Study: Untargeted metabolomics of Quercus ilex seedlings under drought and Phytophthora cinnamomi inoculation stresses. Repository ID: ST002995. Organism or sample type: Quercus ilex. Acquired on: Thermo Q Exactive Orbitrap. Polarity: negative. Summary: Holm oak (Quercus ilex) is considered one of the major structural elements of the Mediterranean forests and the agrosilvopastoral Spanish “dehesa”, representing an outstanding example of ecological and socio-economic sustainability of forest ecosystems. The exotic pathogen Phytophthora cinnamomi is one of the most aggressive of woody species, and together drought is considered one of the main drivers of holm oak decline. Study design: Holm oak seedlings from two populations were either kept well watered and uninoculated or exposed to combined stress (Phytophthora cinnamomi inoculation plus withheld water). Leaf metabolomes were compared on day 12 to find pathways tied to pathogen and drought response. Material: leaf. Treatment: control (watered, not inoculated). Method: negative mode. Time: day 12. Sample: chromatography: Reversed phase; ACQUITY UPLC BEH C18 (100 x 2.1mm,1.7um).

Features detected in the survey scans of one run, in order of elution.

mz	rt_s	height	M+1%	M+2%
487.2184	272	9.0e5	26	-
421.0095	272	8.1e5	-	-
619.2603	273	1.4e6	28	-
617.1298	273	8.6e5	-	-
391.1009	273	5.9e6	15	4
467.1192	273	2.6e6	23	-
215.0349	273	2.1e6	11	-
217.0504	273	1.9e6	12	-
100.9335	273	1.8e6	-	-
439.1606	273	1.6e6	25	-
229.0690	273	1.3e6	13	-
327.0718	273	5.5e6	17	2
361.1116	273	4.6e6	18	-
407.1168	273	2.1e6	16	-
587.2553	273	1.8e6	33	9
413.0829	273	1.1e6	-	-
455.2133	273	1.1e6	16	-
259.0586	273	1.1e6	-	-
617.0493	273	1.0e6	64	-
387.1296	274	1.1e6	19	-
477.0672	274	5.4e6	24	5
531.1927	274	3.7e6	25	6
385.1138	275	9.1e6	18	3
468.0438	275	5.8e6	47	-
503.1770	275	1.6e6	33	-
435.1293	275	1.2e6	22	-
469.1711	275	9.5e5	25	37
611.0675	275	1.3e6	70	-
387.0484	275	1.1e6	17	-
453.1034	275	9.0e5	22	-
335.0771	275	1.6e6	20	-
403.0644	275	8.2e5	18	-
541.1923	276	1.9e6	28	105
461.1432	276	1.3e6	16	-
179.0348	276	1.3e6	11	-
239.0559	276	1.1e6	12	-
508.1006	276	1.0e6	52	-
431.1537	276	9.7e5	22	-
1017.2090	276	8.2e5	56	18
1013.1004	276	1.3e6	92	-
78.9590	276	2.6e6	-	-
467.0359	276	1.9e6	42	-
447.1506	276	1.8e6	22	-
491.1228	276	1.2e6	21	-
429.1399	277	3.2e6	23	-
431.1192	277	1.6e6	23	-
449.2027	277	1.7e6	19	-
159.0661	277	8.2e5	-	-
860.0816	278	3.4e6	82	-
451.2184	278	2.7e6	26	-
872.5822	278	2.0e6	-	-
910.5802	278	1.7e6	19	-
873.0834	278	9.6e5	27	-
495.1144	278	9.0e5	21	-
911.0816	278	8.1e5	-	-
323.0324	278	2.5e6	21	33
369.0378	278	8.4e5	-	-
467.0829	278	2.2e6	23	7
1020.0900	278	1.5e6	89	-
425.0146	278	1.3e6	26	-
533.1871	279	2.9e6	22	-
112.9817	279	1.8e6	-	-
547.0856	279	1.5e6	21	-
481.0985	279	1.3e6	26	-
391.1009	279	2.4e6	12	-
872.0803	279	2.3e6	-	-
935.0791	279	2.0e6	78	-
361.1112	279	1.8e6	14	-
910.0781	279	1.8e6	-	-
189.0767	279	1.4e6	-	-
313.0563	279	1.2e6	20	-
517.0957	279	1.0e6	26	-
325.0926	279	3.1e6	17	-
351.1293	279	1.6e6	14	-
399.0353	279	1.1e6	21	-
865.1981	279	1.0e6	50	15
397.1348	280	8.3e6	17	4
709.0784	280	2.0e6	83	-
361.0929	280	1.0e6	18	-
501.1825	280	7.4e6	21	7
382.1140	280	4.9e6	21	4
112.9815	280	1.8e6	-	-
433.1712	280	9.0e5	26	-
471.1716	280	8.3e5	28	-
435.1293	280	6.2e6	23	4
425.1663	280	4.3e6	20	4
481.1349	280	1.8e6	28	-
323.0405	280	1.7e6	17	-
533.1063	280	8.4e5	26	-
441.0824	281	3.2e6	28	-
515.1533	281	8.5e5	22	12
371.0979	281	3.1e6	19	-
355.1032	281	1.0e6	14	-
315.1196	281	8.2e5	-	-
451.2183	281	3.5e6	24	5
527.0644	281	1.0e6	53	-
475.1454	281	9.7e5	27	36
107.0501	281	8.8e5	-	-
322.0929	281	7.8e5	17	-
373.1500	282	5.4e6	19	3
796.0750	282	3.4e6	68	-
834.0725	282	2.9e6	82	-
784.0759	282	1.3e6	73	-
591.1868	282	1.2e6	37	-
87.2345	282	7.9e5	-	-
845.0632	282	7.8e5	84	-
431.1192	282	1.0e6	25	-
449.2026	282	9.8e5	-	-
285.1342	283	5.4e6	16	-
421.1115	283	2.0e6	16	-
391.1219	283	1.6e6	20	-
387.1293	283	1.1e6	21	-
543.1927	283	2.0e6	26	7
199.0974	283	1.5e6	13	-
373.1136	283	8.3e5	-	-
411.1870	283	1.1e6	18	-
78.9590	284	2.5e6	-	-
225.0766	284	1.5e6	11	-
453.1763	284	9.2e5	28	-
327.1059	284	7.7e5	-	-
305.1239	284	1.6e6	15	-
523.1451	284	4.0e6	25	6
219.1236	284	1.8e6	10	-
157.0504	284	1.8e6	-	-
395.1919	284	9.4e5	23	-
947.0780	285	2.0e6	85	-
513.1720	285	7.3e6	25	5
409.0596	285	3.1e6	20	-
329.0875	285	2.2e6	18	-
552.0465	285	1.8e6	60	-
985.0756	285	1.3e6	81	-
533.1871	285	8.3e5	-	-
397.1348	285	3.5e6	17	-
398.0878	285	1.1e6	-	-
293.1241	285	1.0e6	14	-
607.0726	285	7.8e5	26	-
517.1920	286	2.2e6	28	-
173.0453	286	9.9e5	-	-
405.0802	286	9.4e5	22	-
435.0695	286	8.5e5	21	-
373.1500	286	2.4e6	20	-
221.0817	286	1.2e6	13	-
609.1458	286	9.1e5	26	16
209.0817	286	5.3e6	12	-
407.0980	286	2.9e6	18	-
443.1556	286	2.0e6	24	-
239.0923	286	8.4e5	19	-
164.9568	287	4.0e6	-	-
307.0854	287	3.7e6	12	5
174.9559	287	2.8e6	-	-
447.1506	287	1.6e6	22	13
521.1869	287	1.5e6	28	-
248.9602	287	7.8e5	-	-
627.2290	287	7.8e5	39	-
333.0613	287	1.7e6	18	-
475.1819	287	1.4e6	27	-
417.1400	287	1.1e6	24	-
433.1349	287	1.1e6	22	-
465.1035	288	4.6e6	23	-
987.5908	288	8.2e5	11	-
986.0835	288	3.7e6	49	-
431.1190	288	1.4e6	17	-
104.1252	289	2.7e6	-	-
104.1806	289	2.2e6	-	-
104.1788	289	1.7e6	-	-
307.0093	289	1.4e6	17	-
104.2366	289	1.0e6	-	-
104.2344	289	9.9e5	-	-
327.0718	289	3.6e6	18	-
986.5866	289	3.2e6	-	-
104.1230	289	1.9e6	-	-
135.0450	289	8.9e5	-	-
948.0860	290	4.6e6	96	-
385.1137	290	9.6e5	18	-
963.5505	290	8.6e5	88	-
729.1457	290	2.7e6	43	11
543.0411	290	8.7e5	-	-
407.1093	290	2.0e6	18	-
949.5908	290	1.2e6	15	-
425.0854	290	1.0e6	16	-
403.1606	290	9.8e5	19	-
515.1975	291	2.7e6	21	5
431.1919	291	2.1e6	23	-
395.0956	291	8.7e5	18	-
395.1920	291	7.9e5	25	-
397.1348	291	6.4e6	16	4
521.2027	291	2.8e6	26	-
351.1293	291	1.6e6	16	-
543.1926	291	8.8e5	23	-
571.2030	291	1.7e6	27	-
189.0767	291	1.5e6	9	-
491.1770	291	1.3e6	24	-
131.0711	291	1.2e6	-	-
172.0978	291	9.2e5	-	-
787.0998	292	1.1e6	39	9
409.1501	292	8.9e5	24	-
677.0597	292	6.2e6	67	-
113.9887	292	6.1e6	-	-
201.1131	292	2.4e6	11	-
373.1500	292	1.3e6	23	-
